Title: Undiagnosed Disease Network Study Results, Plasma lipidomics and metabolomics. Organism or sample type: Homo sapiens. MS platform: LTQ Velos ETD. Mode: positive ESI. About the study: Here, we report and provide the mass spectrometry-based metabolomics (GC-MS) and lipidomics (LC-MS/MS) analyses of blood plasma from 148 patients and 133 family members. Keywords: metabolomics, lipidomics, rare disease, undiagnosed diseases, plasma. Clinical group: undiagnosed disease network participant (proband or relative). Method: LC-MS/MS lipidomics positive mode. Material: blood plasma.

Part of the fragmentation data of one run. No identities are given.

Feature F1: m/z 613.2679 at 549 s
     peak_mz      rel_int
    604.5596           36
    596.5256          118
    595.4856          244
    594.3260           76
    581.5181           47
    578.4138           31
    577.3466          230
    558.3387           60
    557.2339          999
    555.4099           96
    554.4189           33
    546.4789           35
    541.2150           36
    540.3121          146
    537.4731           65
    529.3138          163
    524.3440           35
    484.2819           32
    369.3639           61
    357.1851           33
    322.1263           31
    319.2581           30
    317.2229           44
    316.3201           30
    313.2185           62
    268.0657           72
    219.1523           82

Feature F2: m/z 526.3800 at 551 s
     peak_mz      rel_int
    526.3772          290
    508.3661          131
    186.0776          247
    185.0769          387
    184.0732          999
    105.1101          129
    104.1067          435

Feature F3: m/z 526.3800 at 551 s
     peak_mz      rel_int
    508.3636          999
    507.3806          377
    506.3390           32
    186.0525           60
    185.0643           95
    184.0392          255

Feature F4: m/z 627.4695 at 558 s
     peak_mz      rel_int
    616.7845          241
    610.5034          999
    609.5178          667
    608.5160          227
    598.6021          180
    597.4772          191
    595.5152          184
    583.3328          224
    570.4554          202
    569.5968          572
    568.5728          396
    567.4623          197
    564.3521          196
    554.5091          197
    550.6857          254
    546.4601          566
    545.5457          206
    544.8588          279
    538.4977          217
    524.3018          195
    503.5137          460
    402.4291          170
    362.1685          456
    361.0779          189
    344.1967          174
    343.1899          354
    331.2708          205
    321.2519          294

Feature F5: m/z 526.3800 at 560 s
     peak_mz      rel_int
    526.3774          341
    508.3664          137
    186.0777          277
    185.0769          372
    184.0733          999
    105.1101          144
    104.1068          472

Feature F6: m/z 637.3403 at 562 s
     peak_mz      rel_int
    637.3423          999
    581.2827          970
    581.1979           64
    525.2207          239
    393.0858           31
    353.1874          998
    297.1249          120
    241.0625           73
    165.0311          146

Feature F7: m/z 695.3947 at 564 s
     peak_mz      rel_int
    695.3933          158
    637.3414          999
    581.2785          402
    353.1872          156
    327.2235           33
    184.0728           34
    128.9532          118

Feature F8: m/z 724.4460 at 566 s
     peak_mz      rel_int
    637.3411          999
    581.2786          439
    525.2154           67
    353.1873          305
    184.0733           75

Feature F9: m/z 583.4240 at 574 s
     peak_mz      rel_int
    566.4323           74
    565.4565          211
    564.4575           47
    548.3667           31
    547.6380           37
    527.2272           92
    526.3487           80
    525.3107          216
    523.5143           45
    462.8297           32
    427.3791           94
    219.1208           40
    215.0026          999

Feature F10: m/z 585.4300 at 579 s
     peak_mz      rel_int
    576.9649          338
    568.3470          234
    567.5230          592
    557.7779          205
    551.3704           52
    538.4040          190
    525.4039           83
    515.5218          271
    505.6862           73
    480.5043          110
    445.4620          118
    427.5084           43
    365.2318           55
    325.2304           31
    311.3352           40
    302.2800          188
    291.1833           98
    217.7548           80
    217.0495          999
    215.2703          482
    169.1018          125
    149.1025          109

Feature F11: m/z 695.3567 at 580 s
     peak_mz      rel_int
    678.5466          244
    677.5528          999
    676.3812          218
    659.5670          122
    646.2222          134
    645.4434          108
    637.4954          430
    636.7737          128
    620.4939           82
    615.3198          189
    613.4473          143
    608.4160          169
    603.7678          230
    597.4382          134
    572.5084           71
    540.5065           83
    529.4557          141
    523.6027           79
    486.4181           72
    477.4522          147
    453.1307          152
    451.0807          103
    413.3215           83
    408.3551           70
    372.2606           76
    205.1586          103
    184.0697          391
    169.9852          719

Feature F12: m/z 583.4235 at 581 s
     peak_mz      rel_int
    566.2666          100
    536.2089           81
    527.3108          214
    525.5591           62
    507.3639          111
    427.4755           72
    370.4023           64
    285.2411           54
    215.0945          999
    184.1478           49

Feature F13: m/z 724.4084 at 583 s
     peak_mz      rel_int
    716.5430           64
    715.6077           89
    707.4740          370
    706.4480          275
    692.7938           47
    687.5691           40
    681.6749           47
    680.6466           56
    666.6484           67
    649.8732           34
    648.6669          104
    637.3966          999
    631.2373           41
    625.5120           72
    608.5389           62
    607.5741           35
    595.3871           52
    593.5006           81
    577.6854           40
    570.7137           41
    549.5408           51
    425.4949           67
    399.4673           59
    221.2417           60
    219.1851           40
    200.1824           34
    193.2477           38
    184.0096          141

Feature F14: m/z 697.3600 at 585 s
     peak_mz      rel_int
    658.7142           43
    638.3088          271
    637.3044          999
    596.6574           57
    498.8208           47
    469.2567           38
    409.6586           42
    393.0945           41
    370.3548           59
    215.1326           38
    184.0725           62
    147.1169           36
    144.1425           36
    142.9384          157
    112.8875           39
     91.0431           37

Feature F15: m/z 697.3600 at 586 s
     peak_mz      rel_int
    680.6261           64
    679.4464           76
    639.3437          104
    638.3846          516
    637.3861          999
    599.4460           42
    511.3275           64
    370.3825           68
    369.4559           34
    327.9108           77

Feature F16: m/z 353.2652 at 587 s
     peak_mz      rel_int
    335.3957          999
    315.2192           97
    310.3456           35
    309.2816           51
    295.6753           73
    295.0640           46
    294.2840           96
    293.1469          146
    281.0942           36
    279.3212          210
    277.3477           41
    273.7985           81
    266.2703          420
    265.2417          191
    261.2885          140
    253.2653           45
    251.2773           46
    242.7811           48
    225.1966           40
    223.1994           84
    213.1819           48
    205.2560           51
    191.1844           58
    185.1858           85
    166.2036           99
    151.1776          310
    122.0247           85
    111.0576          126

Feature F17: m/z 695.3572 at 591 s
     peak_mz      rel_int
    678.5082          216
    677.3911          894
    676.4308          215
    667.5363           81
    663.3585          237
    650.8090           90
    637.5101          999
    636.7394          430
    635.2989          262
    631.6353          102
    621.4354          194
    620.5113          270
    619.4850          136
    614.2449          113
    613.3845          340
    612.5386          238
    611.0984          149
    610.1600          251
    599.3975          180
    597.5010          169
    575.3244          141
    555.1872           84
    537.7808           97
    508.1469           79
    471.1552          125
    362.2538           80
    327.1907          119
    308.9203           93

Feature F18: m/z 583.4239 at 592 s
     peak_mz      rel_int
    583.4283          999
    566.5444          130
    565.4678          568
    551.3843           42
    547.5634           90
    541.3061           50
    539.4360           58
    538.1624           48
    537.4611           42
    527.3035          116
    525.3676          102
    524.3589           50
    523.3928          222
    517.6004           43
    509.1659          126
    507.3252           51
    500.9463          121
    499.0776           48
    497.8544          198
    496.6823          178
    495.2034           51
    470.0831           83
    455.5168           52
    452.3860           93
    424.3201           51
    323.2060           41
    307.0369           41
    219.1424          130

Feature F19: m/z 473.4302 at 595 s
     peak_mz      rel_int
    455.4963          128
    417.1492          102
    415.2120           39
    391.1679           51
    340.3922           34
    315.2672          130
    314.3432           67
    286.2366          169
    271.3161           31
    244.0983          989
    228.1626          280
    227.1012           41
    226.1196          150
    209.1169          213
    208.1693           48
    198.2355           96
    191.0879          131
    181.1300           45
    173.1467          381
    163.1200          198
    155.0739          999
    149.1095           86
    147.0662           34
    131.0705           79
    109.1451           34
    107.1018           47

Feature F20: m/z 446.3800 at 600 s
     peak_mz      rel_int
    430.0865          913
    429.3073          999
    428.2886          783
    411.3772          188
    403.4748          181
    402.0433          244
    388.9809          291
    388.2387          317
    387.1113          403
    386.1858          280
    373.8471          143
    364.9376          234
    363.8951          190
    363.1581          131
    362.0875          181
    360.8690          386
    359.3188          179
    344.9534           97
    341.1738          161
    330.0203          106
    329.1486          130
    328.2966           98
    327.3087          131
    312.2379          120
    297.2904          209
    263.2586          101
    252.1533          101
    250.2937           91

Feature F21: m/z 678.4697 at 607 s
     peak_mz      rel_int
    661.5669          216
    660.6507           69
    620.5004           41
    618.4848           39
    597.3593           76
    596.5266           41
    595.9182           42
    593.4110           93
    560.2836           57
    184.0228          999

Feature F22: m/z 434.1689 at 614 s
     peak_mz      rel_int
    416.8716          333
    415.3834           50
    385.0181          999
    237.0294          290

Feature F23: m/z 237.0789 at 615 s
     peak_mz      rel_int
    220.1206          525
    211.0298          119
    205.9913          280
    201.2305          999
    196.0862          330
    193.2305           47
    191.2448          395
    181.2224          149
    180.1846          169
    179.1903          796
    176.9879          310
    172.1671          210
    164.1885          126
    163.2099          137
    159.1012           87
    149.9578           70
    139.0804          150
    132.0478          119
     81.0236          299

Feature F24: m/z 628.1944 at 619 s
     peak_mz      rel_int
    612.8519           47
    611.4725          410
    610.4863          375
    609.5718          420
    593.0751          411
    570.3761          165
    569.4283          158
    568.4213          142
    546.4630           74
    545.5716          115
    543.2592          147
    510.3533           54
    502.9965           46
    485.1862           40
    458.3601           54
    444.9919          392
    411.6955           46
    372.7505           43
    371.8514           47
    371.0822          999
    355.1131          277
    353.2149           49
    326.2709           55
    225.0703           59
    223.0630          405
    208.9223           44
    207.1649           45
    184.1199           54

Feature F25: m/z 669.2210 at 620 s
     peak_mz      rel_int
    661.2239          112
    652.5287          185
    651.4344          477
    650.4505          112
    637.4998          276
    634.4344           96
    633.3835          241
    631.4394          117
    625.1700           96
    613.3863          999
    612.7670          158
    611.2994          488
    609.3521          434
    607.2992           93
    593.4713           70
    587.0999          760
    585.7419           89
    584.5274          322
    583.7611          240
    582.4874          106
    570.4595           71
    557.2446          126
    549.3176          106
    533.5811          100
    505.0856           83
    439.4805           76
    389.2856          147
    283.3087          171

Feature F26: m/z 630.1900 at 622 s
     peak_mz      rel_int
    613.3826          580
    612.5421          999
    611.6461          548
    610.0150          108
    608.1926          137
    598.3054          103
    597.4597          112
    594.8969          101
    587.4113          118
    586.1146          139
    572.4184          355
    571.4399          631
    570.4711          401
    569.4464          147
    567.2145          147
    549.2023          120
    548.5308          255
    545.2223          981
    510.3881          326
    488.4230          102
    447.1133          168
    445.4170          105
    373.1232          319
    353.2164          112
    269.1478          113
    252.1431          134
    224.9827          105
    223.0563          140

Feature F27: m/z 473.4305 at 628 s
     peak_mz      rel_int
    456.2495          119
    455.2962          199
    417.2270          735
    415.0982           89
    413.1999           96
    390.7662           83
    388.0541           77
    349.4147           74
    340.3711          115
    315.3552          159
    314.2596          265
    286.2407          928
    271.2702          145
    245.2990           75
    244.1849          809
    228.1697          999
    227.2652          313
    226.1862          210
    212.2393           77
    211.1239          154
    209.2136          211
    198.1350          528
    193.0929          201
    191.1839           86
    175.1233          140
    173.1147          481
    163.1517          215
    135.1109           73

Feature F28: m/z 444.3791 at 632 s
     peak_mz      rel_int
    435.7903          299
    427.3995          974
    426.3065          999
    412.5053          196
    408.2494          162
    403.0632          108
    400.3038          154
    397.3503          123
    389.2150           67
    387.2579          330
    386.1651          216
    385.2838          258
    384.3772          339
    362.9731          570
    361.6653          180
    358.9560          331
    328.0717          230
    325.1733           70
    317.8951          247
    300.2592          100
    286.2012           78
    270.7814           61
    263.0541           43
    235.2578           86
    205.1023          144
    191.1263          203
    168.9732           41
    136.9975          155

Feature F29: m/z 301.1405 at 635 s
     peak_mz      rel_int
    284.2022          387
    273.1314          148
    260.9094          192
    259.2659          121
    246.9861          102
    245.2963          428
    243.1475          145
    242.1136          168
    241.1810          600
    240.2942          999
    238.0291          118
    237.1146          164
    233.2778          122
    231.2244          335
    227.2603          319
    219.0717           59
    205.0562           53
    203.1595           66
    200.1876           56
    199.1589           97
    187.1355          121
    175.1924           93
    170.9388          134
    144.9487          104
    143.8919           93
    135.0232          128
    129.9829           84
    129.1039          134

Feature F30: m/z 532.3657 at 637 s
     peak_mz      rel_int
    515.3384          999
    514.4937          980
    513.4756          534
    497.5262          166
    496.5092          139
    495.5429          251
    488.2231          138
    474.7009          252
    473.4454          158
    472.2609          174
    471.3604          110
    469.1606          105
    461.3178           79
    451.1605          283
    449.9439          106
    448.1026          146
    447.1801          519
    445.1448          114
    430.0720          108
    419.3476          114
    416.4734          167
    415.2746          115
    397.2058          121
    393.1607          150
    390.3526           72
    389.3163          110
    296.1688           71
    285.2872          105

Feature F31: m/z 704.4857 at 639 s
     peak_mz      rel_int
    687.2993           53
    686.4001           72
    648.3694           43
    647.5363           49
    646.4243          148
    645.4114           50
    644.3128           62
    623.4100           42
    622.4562          139
    621.7507           34
    619.4543          114
    584.3369           39
    384.2927           40
    364.4076          623
    363.4096          751
    310.1607           40
    183.9980          999

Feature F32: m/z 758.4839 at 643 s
     peak_mz      rel_int
    699.9139           59
    699.4197          103
    575.4272          451
    299.0621           30
    184.0731          999
    146.9813           31

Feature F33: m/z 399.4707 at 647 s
     peak_mz      rel_int
    381.3148          112
    365.3182           76
    358.4438          277
    353.3169          142
    341.4072           88
    326.7928           89
    311.2958          124
    302.2769           81
    300.1662           88
    296.2931          320
    258.9461           87
    251.9305           82
    214.0561           88
    213.0545          999
    199.0734          760
    193.9949           81
    177.0201           86
    143.0097          130
    110.0905           77

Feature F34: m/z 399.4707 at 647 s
     peak_mz      rel_int
    382.1678           50
    381.2398          232
    376.3513          147
    358.4091          778
    353.3755           59
    311.3370          124
    301.3025           31
    299.1182          999
    296.2778           97
    255.2143           57
    199.0156          134

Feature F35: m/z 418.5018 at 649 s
     peak_mz      rel_int
    377.4590          110
    376.4555          478
    358.4449          999

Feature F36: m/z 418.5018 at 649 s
     peak_mz      rel_int
    401.3337           42
    377.4408           34
    376.3264          160
    359.4123          170
    358.3932          999

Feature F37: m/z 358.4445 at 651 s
     peak_mz      rel_int
    358.4448          999
    358.1490           13
    357.4388          253

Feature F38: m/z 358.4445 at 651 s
     peak_mz      rel_int
    342.4088          143
    341.2922          469
    340.3176          999
    338.9391           84
    323.2359           38
    315.3566          105
    299.9890          312
    299.2541          157
    298.3600          147
    284.2808          118
    283.2339           78
    276.2528           74
    272.9062           56
    272.1998           41
    271.1920          250
    270.1570           57
    266.2253           71
    259.0043          106
    258.2275           39
    254.1612           40
    218.0975           57
    214.2423           35
    213.2517           53
    187.1639           86
    128.9560           40
    113.0142          119

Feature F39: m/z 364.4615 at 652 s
     peak_mz      rel_int
    356.1750          190
    347.3981          889
    346.4086          999
    336.3226          356
    335.6823          133
    332.3017          175
    321.1907          129
    319.3161          202
    309.2206          206
    307.0229          140
    306.1413          178
    305.1627          213
    301.0188          109
    300.2233          120
    291.2880          131
    290.2548          458
    280.1417          148
    278.9527           89
    277.2199          193
    272.3287          203
    253.2733          218
    236.1743          194
    224.2730          158
    222.2529          112
    221.1181          115
    196.1054           98
    154.0002          107
    133.0417           88

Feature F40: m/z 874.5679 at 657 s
     peak_mz      rel_int
    857.8345          349
    856.7490          151
    855.9330          116
    832.2777          111
    831.3744           99
    823.9136           98
    817.6119          149
    816.4199          227
    815.4387          207
    814.3658          263
    793.1894          246
    792.4357          762
    791.3586          143
    789.3297          999
    788.6948           91
    773.8897           95
    771.3707           77
    734.5223           70
    731.3542           97
    619.5955           75
    601.5670          212
    577.5063          171
    575.6222          146
    568.2672          290
    567.1537           96
    476.1819           65
    343.1094           65
    184.0472           69

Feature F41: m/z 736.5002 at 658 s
     peak_mz      rel_int
    719.6130          211
    718.5668          416
    717.4749          116
    704.9348          190
    686.3627           79
    679.4372          133
    678.5121          338
    677.5638          134
    676.7280          201
    661.3018          107
    660.4533          138
    655.0337          281
    654.1385          241
    652.3138          152
    651.2750          999
    649.3660          137
    642.2851           81
    630.9232          301
    617.6310           96
    597.1517           80
    593.3203          101
    591.4089           88
    572.3751           93
    569.4119          156
    439.3904           95
    430.3851          100
    329.3501          153
    261.2407          113

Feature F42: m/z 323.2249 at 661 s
     peak_mz      rel_int
    306.1656          120
    305.2298          999
    287.2677          247
    281.2757          212
    278.0232           92
    277.3063          163
    267.0961           73
    265.0967          170
    263.2031          166
    249.2119          131
    247.2254          106
    240.2306           54
    238.9835           83
    237.2814           43
    227.2576           67
    211.2169          155
    210.2230          129
    209.1807           52
    196.1695           71
    193.1845           44
    175.1212           87
    169.1888           59
    167.2091           86
    165.1136           96
    137.0601           61
    123.0273           49
    109.0891           49
     81.0490           70

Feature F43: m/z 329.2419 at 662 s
     peak_mz      rel_int
    311.2660          999
    287.0878           54
    283.1887           87
    273.2192           56
    270.9646          110
    269.1262          168
    268.3276          133
    259.2692           34
    256.2661           40
    255.2375          102
    253.0650          356
    252.0033           31
    251.1140          156
    247.0887           90
    244.2238           67
    242.1971           65
    239.2296           42
    237.1950           66
    187.1785           36
    175.0662           41
    142.9778           33
    137.1657           57
    120.0662           31
     97.1084           51

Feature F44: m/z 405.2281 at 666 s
     peak_mz      rel_int
    396.8527           78
    388.2649          295
    387.2755          999
    369.3281          216
    363.2872          119
    349.2211          226
    346.9557          225
    335.3203          197
    333.2701          115
    323.1034          261
    321.0605          506
    319.9434          278
    293.2956          566
    285.2874          120
    279.2076          225
    275.2542           87
    263.9429          126
    261.2532           84
    247.2037          115
    209.1508          118
    203.1096          107
    195.1662          105
    193.0263           83
    190.9810          121
    189.1116           87
    151.1320          110
    109.1073           97
     97.0858           79

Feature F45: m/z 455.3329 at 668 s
     peak_mz      rel_int
    447.1157           58
    439.4723          247
    438.2266          185
    437.2456          806
    423.3974          135
    413.4831          189
    412.7440          184
    411.2926           64
    408.4573           82
    398.0247          119
    397.1160          729
    395.2358          503
    393.4678           50
    391.1084           58
    381.2903           79
    373.8951           84
    373.1137          540
    371.1812          999
    370.0452          248
    368.3664          172
    367.4299           75
    353.2244           71
    352.3721          120
    315.1679           51
    303.2399          685
    295.1712           92
    207.1498          165
    129.0684           82

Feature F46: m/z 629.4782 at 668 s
     peak_mz      rel_int
    629.4781          999
    573.3111          332
    571.3687           35
    569.3880           28
    547.1615           49
    533.9059           25
    506.6948           30
    487.2307           79
    482.0018           27
    372.1352           30
    268.2516           24
    222.8196           27
    195.8220           24
    164.9216           88
    128.9533          170
    116.9443           22

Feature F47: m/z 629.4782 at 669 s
     peak_mz      rel_int
    614.4340           62
    613.4923           96
    612.3806          275
    611.4714          563
    610.5605          118
    593.2318           75
    586.0920           69
    585.1803          156
    574.2533          313
    573.2792          801
    572.2649          180
    571.2397          442
    570.4319          227
    569.1763          482
    566.2831          103
    548.1777          160
    547.1339          999
    545.0824          843
    543.9608          197
    539.3862           50
    534.3186           48
    528.5732           76
    518.7606           54
    511.4316           58
    369.4064           60
    351.0628           64
    337.2170           46
    322.8923           71

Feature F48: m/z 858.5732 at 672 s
     peak_mz      rel_int
    841.8038          105
    840.6033          328
    829.7017           76
    829.0354           83
    822.2663           93
    815.3996           61
    814.3248          172
    806.5193          108
    801.3145          142
    800.4094          297
    799.6594          153
    798.6885          129
    797.8264           79
    777.3748          416
    776.5949          460
    775.6161          111
    774.4490          142
    773.4026          999
    772.4384           64
    740.4644           69
    722.6917           65
    718.9481           87
    694.0934           70
    682.5232           89
    626.4221           78
    547.2642           73
    364.1924           73
    219.2346           90

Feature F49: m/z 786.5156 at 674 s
     peak_mz      rel_int
    769.4916          166
    768.3829          161
    755.7905           76
    754.6845          116
    746.7487           57
    742.9644           83
    729.3962          203
    728.5576          279
    727.5114          300
    726.3885          157
    721.6982           49
    705.5939          159
    704.7676          325
    703.8899          159
    702.3175          159
    701.4521          999
    683.2395           49
    647.5711           46
    644.2401           86
    643.1110           46
    625.2877           88
    619.2144           97
    568.4127          214
    546.4615          343
    485.4514           66
    420.9557           45
    358.3271           45
    184.0252          111

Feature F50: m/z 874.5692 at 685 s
     peak_mz      rel_int
    858.2507          153
    857.5675          577
    856.6668          557
    843.4583          599
    818.6024          158
    817.4304          470
    816.3408          406
    815.3168          587
    814.3843          178
    809.8719          250
    802.5027          241
    793.2812          405
    792.5488          728
    791.7739          217
    790.3068          592
    789.3553          999
    773.2100          302
    758.4367          284
    757.4296          206
    756.4784          214
    731.4938          387
    729.3954          208
    656.5977          208
    643.1824          168
    602.2562          157
    601.5730          740
    577.6274          402
    575.5757          497

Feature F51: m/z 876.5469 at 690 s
     peak_mz      rel_int
    859.6527          485
    858.5945          255
    845.8085          154
    844.7302          173
    840.7209          228
    833.2502          178
    832.0389          225
    819.4426          289
    818.4638          346
    817.4237          307
    816.3762          376
    804.5952          167
    794.9961          710
    794.0703          527
    792.2760          266
    791.4728          999
    790.7263          496
    787.9078          175
    782.9988          124
    757.5229          138
    756.5067          933
    731.6335          257
    603.4907          757
    577.5533          581
    576.7402          135
    555.2405          192
    513.1680          149
    464.8364          215
